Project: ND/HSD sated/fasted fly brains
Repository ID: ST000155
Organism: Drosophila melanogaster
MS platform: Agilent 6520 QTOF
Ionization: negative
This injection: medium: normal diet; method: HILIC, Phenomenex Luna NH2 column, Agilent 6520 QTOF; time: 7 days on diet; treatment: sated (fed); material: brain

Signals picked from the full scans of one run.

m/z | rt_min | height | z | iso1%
310.930 | 13.79 | 1.1e3 | - | -
171.138 | 13.79 | 1.0e3 | - | -
258.925 | 13.79 | 9.1e2 | - | -
691.971 | 13.80 | 8.0e2 | - | -
248.972 | 13.82 | 1.5e3 | - | -
255.106 | 13.82 | 1.3e3 | - | -
173.956 | 13.85 | 1.3e3 | - | -
134.974 | 13.85 | 1.1e3 | - | -
222.928 | 13.85 | 1.1e3 | - | -
283.263 | 13.85 | 9.4e2 | - | -
178.980 | 13.85 | 8.0e2 | - | -
140.939 | 13.85 | 7.9e2 | - | -
286.906 | 13.87 | 1.7e3 | - | -
178.059 | 13.87 | 9.1e2 | - | -
214.933 | 13.87 | 8.7e2 | - | -
292.898 | 13.87 | 7.6e2 | - | -
156.985 | 13.89 | 9.1e2 | - | -
352.939 | 13.90 | 1.5e3 | - | -
152.937 | 13.92 | 9.7e2 | - | -
180.944 | 13.94 | 1.1e3 | - | -
220.943 | 13.94 | 9.2e2 | - | -
124.964 | 13.94 | 8.0e2 | - | -
216.923 | 13.94 | 7.4e2 | - | -
302.945 | 13.94 | 7.2e2 | - | -
158.951 | 13.95 | 1.0e3 | - | -
238.900 | 13.95 | 9.0e2 | - | -
217.002 | 13.99 | 1.1e3 | - | -
164.968 | 14.00 | 9.8e2 | - | -
263.011 | 14.00 | 7.1e2 | - | -
276.942 | 14.02 | 1.4e3 | - | -
993.000 | 14.02 | 7.7e2 | 1 | 76
156.951 | 14.04 | 2.4e3 | - | -
292.896 | 14.04 | 1.0e3 | - | -
967.999 | 14.05 | 7.2e2 | - | -
1000.955 | 14.07 | 1.2e3 | - | -
989.978 | 14.09 | 1.9e3 | 2 | 75
310.883 | 14.09 | 1.6e3 | - | -
344.953 | 14.09 | 9.2e2 | - | -
1001.479 | 14.10 | 8.2e2 | 1 | 40
352.864 | 14.12 | 1.0e3 | - | -
131.082 | 14.14 | 1.9e3 | - | -
358.884 | 14.15 | 7.9e2 | - | -
286.971 | 14.17 | 1.1e3 | - | -
156.987 | 14.17 | 1.1e3 | - | -
178.060 | 14.17 | 8.9e2 | - | -
1000.935 | 14.20 | 1.2e3 | - | -
336.905 | 14.20 | 1.2e3 | - | -
214.937 | 14.22 | 1.2e3 | - | -
986.971 | 14.22 | 7.7e2 | 1 | 87
152.940 | 14.24 | 9.0e2 | - | -
986.957 | 14.25 | 8.5e2 | - | -
216.921 | 14.25 | 7.3e2 | - | -
220.941 | 14.25 | 7.0e2 | - | -
966.480 | 14.27 | 1.0e3 | - | -
975.965 | 14.29 | 1.6e3 | 2 | 90
255.109 | 14.32 | 9.7e2 | - | -
987.461 | 14.32 | 7.2e2 | - | -
143.107 | 14.34 | 1.0e3 | - | -
195.082 | 14.35 | 1.6e3 | - | -
334.892 | 14.39 | 7.8e2 | - | -
255.105 | 14.39 | 7.7e2 | - | -
98.952 | 14.40 | 1.9e3 | - | -
283.264 | 14.42 | 9.6e2 | - | -
310.888 | 14.44 | 1.5e3 | - | -
174.954 | 14.45 | 1.8e3 | - | -
950.954 | 14.45 | 9.7e2 | 2 | 90
138.941 | 14.47 | 2.0e3 | - | -
1000.925 | 14.49 | 1.3e3 | - | -
983.999 | 14.49 | 7.3e2 | - | -
337.077 | 14.50 | 1.4e3 | - | -
204.965 | 14.50 | 1.2e3 | - | -
164.964 | 14.50 | 7.9e2 | - | -
286.911 | 14.52 | 1.7e3 | - | -
233.046 | 14.52 | 9.8e2 | - | -
336.901 | 14.52 | 9.2e2 | - | -
244.905 | 14.54 | 1.2e3 | - | -
350.864 | 14.55 | 1.0e3 | - | -
176.928 | 14.57 | 1.7e3 | - | -
292.894 | 14.59 | 1.4e3 | - | -
254.903 | 14.59 | 1.1e3 | - | -
326.853 | 14.60 | 8.0e2 | - | -
156.950 | 14.62 | 2.0e3 | - | -
195.085 | 14.62 | 1.7e3 | - | -
178.060 | 14.64 | 9.0e2 | - | -
254.959 | 14.65 | 2.2e3 | - | -
134.972 | 14.67 | 1.3e3 | - | -
156.985 | 14.67 | 9.4e2 | - | -
968.003 | 14.69 | 7.6e2 | - | -
247.052 | 14.69 | 7.4e2 | - | -
174.952 | 14.70 | 1.8e3 | - | -
214.930 | 14.70 | 1.2e3 | - | -
270.934 | 14.70 | 1.0e3 | - | -
691.976 | 14.70 | 9.7e2 | - | -
180.942 | 14.70 | 7.8e2 | - | -
246.902 | 14.70 | 7.7e2 | - | -
217.002 | 14.74 | 1.4e3 | - | -
352.859 | 14.77 | 8.1e2 | - | -
216.923 | 14.79 | 8.0e2 | - | -
198.964 | 14.84 | 1.3e3 | - | -
171.138 | 14.84 | 9.9e2 | - | -
211.058 | 14.85 | 7.0e2 | - | -
174.955 | 14.87 | 1.8e3 | - | -
352.861 | 14.94 | 7.9e2 | - | -
234.923 | 14.95 | 1.1e3 | - | -
214.925 | 14.95 | 8.9e2 | - | -
233.046 | 14.95 | 7.6e2 | - | -
294.901 | 14.99 | 8.6e2 | - | -
248.972 | 15.00 | 1.4e3 | - | -
984.001 | 15.04 | 8.1e2 | - | -
336.900 | 15.07 | 1.1e3 | - | -
198.966 | 15.09 | 9.6e2 | - | -
246.899 | 15.09 | 8.1e2 | - | -
1041.045 | 15.12 | 1.9e3 | - | -
1030.010 | 15.12 | 1.3e3 | - | -
156.989 | 15.12 | 1.0e3 | - | -
807.986 | 15.12 | 7.2e2 | - | -
294.894 | 15.15 | 9.0e2 | - | -
254.901 | 15.17 | 7.9e2 | - | -
247.041 | 15.22 | 8.2e2 | - | -
180.944 | 15.22 | 7.3e2 | - | -
238.901 | 15.22 | 7.3e2 | - | -
288.906 | 15.27 | 9.4e2 | - | -
996.010 | 15.29 | 1.3e3 | - | -
258.922 | 15.30 | 1.3e3 | - | -
195.086 | 15.34 | 8.5e2 | - | -
283.264 | 15.35 | 9.2e2 | - | -
270.934 | 15.35 | 7.4e2 | - | -
326.850 | 15.35 | 7.2e2 | - | -
292.894 | 15.37 | 1.9e3 | - | -
217.000 | 15.37 | 8.8e2 | - | -
214.919 | 15.39 | 9.2e2 | - | -
246.898 | 15.39 | 8.1e2 | - | -
270.881 | 15.40 | 1.0e3 | - | -
254.894 | 15.40 | 8.8e2 | - | -
198.959 | 15.42 | 1.1e3 | - | -
174.951 | 15.44 | 1.7e3 | - | -
216.924 | 15.44 | 9.1e2 | - | -
176.042 | 15.45 | 7.9e2 | - | -
292.891 | 15.47 | 1.8e3 | - | -
233.923 | 15.47 | 1.3e3 | - | -
255.234 | 15.47 | 1.2e3 | - | -
310.891 | 15.47 | 1.2e3 | - | -
208.933 | 15.47 | 9.8e2 | - | -
233.046 | 15.47 | 8.5e2 | - | -
352.860 | 15.47 | 7.5e2 | - | -
691.974 | 15.47 | 7.4e2 | - | -
124.964 | 15.50 | 7.0e2 | - | -
156.989 | 15.52 | 9.0e2 | - | -
155.946 | 15.54 | 1.5e3 | - | -
211.972 | 15.59 | 7.5e2 | - | -
194.004 | 15.62 | 1.4e3 | - | -
155.948 | 15.62 | 1.1e3 | - | -
287.954 | 15.62 | 8.4e2 | - | -
309.031 | 15.62 | 7.5e2 | - | -
275.950 | 15.65 | 1.5e3 | - | -
303.022 | 15.65 | 1.3e3 | - | -
346.987 | 15.65 | 7.8e2 | - | -
114.020 | 15.67 | 1.5e3 | - | -
258.920 | 15.67 | 1.4e3 | - | -
291.925 | 15.67 | 9.2e2 | - | -
88.040 | 15.69 | 1.1e3 | - | -
325.007 | 15.69 | 1.0e3 | - | -
209.978 | 15.70 | 1.6e3 | - | -
310.898 | 15.70 | 1.2e3 | - | -
131.081 | 15.70 | 7.2e2 | - | -
115.075 | 15.70 | 6.9e2 | - | -
880.026 | 15.72 | 1.2e3 | - | -
259.973 | 15.72 | 7.9e2 | - | -
171.137 | 15.74 | 8.5e2 | - | -
190.896 | 15.74 | 7.8e2 | - | -
317.038 | 15.75 | 1.3e3 | - | -
173.104 | 15.77 | 2.1e3 | - | -
289.964 | 15.79 | 1.0e3 | - | -
339.022 | 15.79 | 7.3e2 | - | -
214.916 | 15.80 | 8.7e2 | - | -
208.019 | 15.80 | 8.1e2 | - | -
247.041 | 15.80 | 7.1e2 | - | -
301.065 | 15.82 | 1.6e3 | - | -
315.081 | 15.84 | 1.6e3 | - | -
196.905 | 15.84 | 7.1e2 | - | -
562.034 | 15.85 | 1.7e3 | 1 | 24
223.994 | 15.85 | 1.4e3 | - | -
289.967 | 15.85 | 1.1e3 | - | -
663.102 | 15.87 | 1.9e3 | - | -
1034.988 | 15.87 | 7.6e2 | - | -
301.971 | 15.87 | 7.4e2 | - | -
156.984 | 15.89 | 8.0e2 | - | -
305.940 | 15.89 | 7.0e2 | - | -
578.009 | 15.90 | 1.8e3 | - | -
258.919 | 15.94 | 1.2e3 | - | -
174.952 | 15.97 | 1.5e3 | - | -
233.924 | 15.97 | 1.4e3 | - | -
156.946 | 15.99 | 1.3e3 | - | -
260.880 | 16.00 | 7.5e2 | - | -
192.902 | 16.04 | 1.4e3 | - | -
174.954 | 16.07 | 1.8e3 | - | -
310.895 | 16.07 | 1.1e3 | - | -
258.922 | 16.09 | 1.3e3 | - | -
983.997 | 16.10 | 7.9e2 | - | -
134.974 | 16.10 | 7.2e2 | - | -
188.901 | 16.15 | 1.1e3 | - | -
254.889 | 16.15 | 7.4e2 | - | -
691.977 | 16.19 | 9.2e2 | - | -
131.082 | 16.27 | 7.6e2 | - | -
212.910 | 16.29 | 6.9e2 | - | -
173.103 | 16.32 | 1.5e3 | - | -
176.929 | 16.32 | 7.6e2 | - | -
260.881 | 16.32 | 7.0e2 | - | -
60.994 | 16.32 | 6.9e2 | - | -
156.987 | 16.34 | 9.4e2 | - | -
270.927 | 16.34 | 8.5e2 | - | -
188.934 | 16.37 | 1.2e3 | - | -
212.906 | 16.37 | 7.3e2 | - | -
222.885 | 16.37 | 7.2e2 | - | -
236.862 | 16.39 | 1.6e3 | - | -
248.870 | 16.39 | 1.2e3 | - | -
98.952 | 16.39 | 1.1e3 | - | -
214.915 | 16.39 | 9.8e2 | - | -
188.903 | 16.40 | 1.7e3 | - | -
310.900 | 16.40 | 1.4e3 | - | -
294.885 | 16.40 | 9.6e2 | - | -
121.029 | 16.40 | 7.4e2 | - | -
171.137 | 16.42 | 8.0e2 | - | -
143.107 | 16.44 | 1.0e3 | - | -
192.954 | 16.44 | 8.1e2 | - | -
233.047 | 16.44 | 8.0e2 | - | -
114.926 | 16.45 | 1.9e3 | - | -
140.937 | 16.45 | 1.7e3 | - | -
269.065 | 16.45 | 1.3e3 | - | -
352.858 | 16.45 | 9.6e2 | - | -
134.971 | 16.45 | 8.9e2 | - | -
210.916 | 16.47 | 2.3e3 | - | -
156.945 | 16.47 | 1.5e3 | - | -
150.940 | 16.47 | 1.1e3 | - | -
212.909 | 16.47 | 8.7e2 | - | -
152.934 | 16.47 | 7.8e2 | - | -
176.045 | 16.49 | 1.0e3 | - | -
196.910 | 16.49 | 7.1e2 | - | -
310.895 | 16.50 | 1.7e3 | - | -
336.897 | 16.50 | 1.5e3 | - | -
956.974 | 16.50 | 1.2e3 | - | -
1030.020 | 16.50 | 8.7e2 | - | -
276.858 | 16.50 | 7.8e2 | - | -
94.980 | 16.52 | 1.1e3 | - | -
190.899 | 16.52 | 7.0e2 | - | -
192.902 | 16.59 | 1.8e3 | - | -
370.864 | 16.60 | 7.5e2 | - | -
957.976 | 16.64 | 1.3e3 | - | -
364.888 | 16.69 | 7.6e2 | - | -
396.859 | 16.74 | 7.1e2 | - | -
254.880 | 16.75 | 7.9e2 | - | -
1000.925 | 16.80 | 1.2e3 | - | -
236.865 | 16.80 | 1.0e3 | - | -
171.139 | 16.80 | 7.4e2 | - | -
293.890 | 16.84 | 8.3e2 | - | -
188.904 | 16.85 | 1.4e3 | - | -
294.886 | 16.85 | 7.0e2 | - | -
173.103 | 16.87 | 1.6e3 | - | -
176.044 | 16.87 | 1.0e3 | - | -
122.969 | 16.87 | 9.9e2 | - | -
370.868 | 16.90 | 8.5e2 | - | -
115.077 | 16.90 | 7.2e2 | - | -
188.903 | 16.94 | 1.1e3 | - | -
214.913 | 17.00 | 9.7e2 | - | -
283.264 | 17.00 | 7.2e2 | - | -
445.051 | 17.02 | 1.8e3 | - | -
274.104 | 17.04 | 2.1e3 | 1 | 20
156.987 | 17.04 | 7.3e2 | - | -
364.887 | 17.05 | 8.6e2 | - | -
194.938 | 17.07 | 1.3e3 | - | -
196.908 | 17.09 | 8.9e2 | - | -
983.996 | 17.09 | 7.4e2 | - | -
294.885 | 17.22 | 8.2e2 | - | -
364.890 | 17.25 | 9.8e2 | - | -
140.012 | 17.29 | 1.8e3 | - | -
691.976 | 17.32 | 9.9e2 | - | -
248.869 | 17.34 | 1.0e3 | - | -
196.904 | 17.35 | 8.0e2 | - | -
176.929 | 17.37 | 7.9e2 | - | -
176.981 | 17.40 | 7.4e2 | - | -
173.105 | 17.42 | 1.1e3 | - | -
350.049 | 17.54 | 1.1e3 | - | -
270.886 | 17.55 | 9.3e2 | - | -
174.955 | 17.57 | 2.4e3 | - | -
155.947 | 17.60 | 1.8e3 | - | -
337.898 | 17.60 | 8.9e2 | - | -
188.936 | 17.62 | 7.1e2 | - | -
248.971 | 17.64 | 1.1e3 | - | -
210.920 | 17.65 | 2.0e3 | - | -
956.975 | 17.65 | 9.4e2 | - | -
171.007 | 17.67 | 1.4e3 | - | -
255.233 | 17.69 | 1.3e3 | - | -
171.139 | 17.69 | 8.6e2 | - | -
247.043 | 17.69 | 7.4e2 | - | -
295.993 | 17.70 | 9.8e2 | - | -
188.901 | 17.74 | 1.0e3 | - | -
140.939 | 17.80 | 7.5e2 | - | -
440.871 | 17.80 | 7.0e2 | - | -
270.879 | 17.82 | 1.3e3 | - | -
220.887 | 17.82 | 1.2e3 | - | -
188.904 | 17.84 | 8.4e2 | - | -
173.102 | 17.85 | 1.2e3 | - | -
412.822 | 17.85 | 7.8e2 | - | -
257.925 | 17.87 | 1.1e3 | - | -
210.917 | 17.89 | 2.0e3 | - | -
114.928 | 17.89 | 8.7e2 | - | -
214.915 | 17.92 | 1.6e3 | - | -
283.264 | 17.92 | 9.1e2 | - | -
176.928 | 17.92 | 9.1e2 | - | -
196.904 | 17.94 | 1.1e3 | - | -
233.041 | 17.94 | 7.7e2 | - | -
984.000 | 17.94 | 7.3e2 | - | -
137.936 | 17.94 | 7.2e2 | - | -
173.098 | 17.99 | 7.9e2 | - | -
204.914 | 18.04 | 1.0e3 | - | -
325.020 | 18.04 | 7.9e2 | - | -
414.872 | 18.07 | 6.9e2 | - | -
196.907 | 18.15 | 1.4e3 | - | -
412.823 | 18.15 | 1.0e3 | - | -
173.107 | 18.20 | 8.9e2 | - | -
114.926 | 18.22 | 8.9e2 | - | -
293.891 | 18.25 | 2.3e3 | - | -
274.880 | 18.25 | 1.8e3 | - | -
442.866 | 18.25 | 1.3e3 | - | -
255.233 | 18.25 | 1.3e3 | - | -
194.939 | 18.27 | 2.4e3 | - | -
155.947 | 18.27 | 2.3e3 | - | -
352.858 | 18.27 | 2.3e3 | 1 | 27
156.946 | 18.27 | 2.2e3 | - | -
214.915 | 18.27 | 2.0e3 | - | -
150.937 | 18.27 | 1.3e3 | - | -
270.883 | 18.27 | 1.3e3 | - | -
121.031 | 18.27 | 1.2e3 | - | -
257.926 | 18.27 | 1.2e3 | - | -
430.835 | 18.27 | 1.1e3 | - | -
365.888 | 18.27 | 1.0e3 | - | -
122.969 | 18.27 | 1.0e3 | - | -
490.803 | 18.27 | 8.6e2 | - | -
414.864 | 18.27 | 7.7e2 | - | -
260.919 | 18.27 | 7.2e2 | - | -
247.044 | 18.27 | 7.0e2 | - | -
456.831 | 18.27 | 7.0e2 | - | -
367.886 | 18.27 | 6.9e2 | - | -
248.971 | 18.29 | 1.7e3 | - | -
412.827 | 18.29 | 1.3e3 | - | -
165.020 | 18.29 | 8.3e2 | - | -
198.955 | 18.29 | 8.1e2 | - | -
346.879 | 18.29 | 7.6e2 | - | -
444.866 | 18.29 | 7.2e2 | - | -
235.922 | 18.29 | 7.1e2 | - | -
290.907 | 18.30 | 8.7e2 | - | -
176.929 | 18.30 | 8.2e2 | - | -
259.922 | 18.30 | 7.6e2 | - | -
366.887 | 18.34 | 1.9e3 | - | -
294.889 | 18.34 | 1.8e3 | - | -
304.057 | 18.35 | 7.9e2 | - | -
294.891 | 18.37 | 2.0e3 | - | -
304.063 | 18.39 | 8.0e2 | - | -
321.088 | 18.40 | 1.6e3 | 1 | 22
152.931 | 18.40 | 9.1e2 | - | -
354.855 | 18.40 | 8.6e2 | - | -
212.916 | 18.40 | 7.0e2 | - | -
328.058 | 18.42 | 1.2e3 | - | -
272.090 | 18.42 | 1.1e3 | - | -
270.888 | 18.42 | 8.3e2 | - | -
210.929 | 18.44 | 2.4e3 | - | -
312.902 | 18.44 | 1.1e3 | - | -
192.901 | 18.44 | 9.7e2 | - | -
372.866 | 18.45 | 8.1e2 | - | -
122.968 | 18.45 | 8.0e2 | - | -
137.937 | 18.45 | 7.0e2 | - | -
1000.922 | 18.50 | 1.2e3 | - | -
287.911 | 18.52 | 1.8e3 | - | -
395.865 | 18.52 | 1.1e3 | - | -
289.910 | 18.55 | 8.1e2 | - | -
535.809 | 18.64 | 9.8e2 | - | -
296.037 | 18.64 | 8.3e2 | - | -
150.936 | 18.64 | 7.8e2 | - | -
414.871 | 18.65 | 1.2e3 | - | -
308.087 | 18.65 | 8.3e2 | - | -
270.884 | 18.65 | 6.9e2 | - | -
255.232 | 18.67 | 1.2e3 | - | -
729.337 | 18.67 | 9.6e2 | - | -
338.069 | 18.67 | 7.7e2 | - | -
283.263 | 18.67 | 7.5e2 | - | -
440.873 | 18.69 | 1.1e3 | - | -
536.808 | 18.69 | 8.4e2 | - | -
333.021 | 18.69 | 7.7e2 | - | -
152.931 | 18.69 | 7.6e2 | - | -
335.902 | 18.70 | 1.9e3 | - | -
534.809 | 18.70 | 1.9e3 | - | -
412.824 | 18.70 | 1.5e3 | - | -
456.831 | 18.70 | 1.4e3 | 1 | 49
395.869 | 18.70 | 1.2e3 | - | -
518.849 | 18.70 | 1.1e3 | - | -
473.842 | 18.70 | 1.1e3 | - | -
578.816 | 18.70 | 8.4e2 | - | -
164.011 | 18.72 | 1.8e3 | - | -
376.137 | 18.72 | 1.4e3 | - | -
335.900 | 18.74 | 1.7e3 | - | -
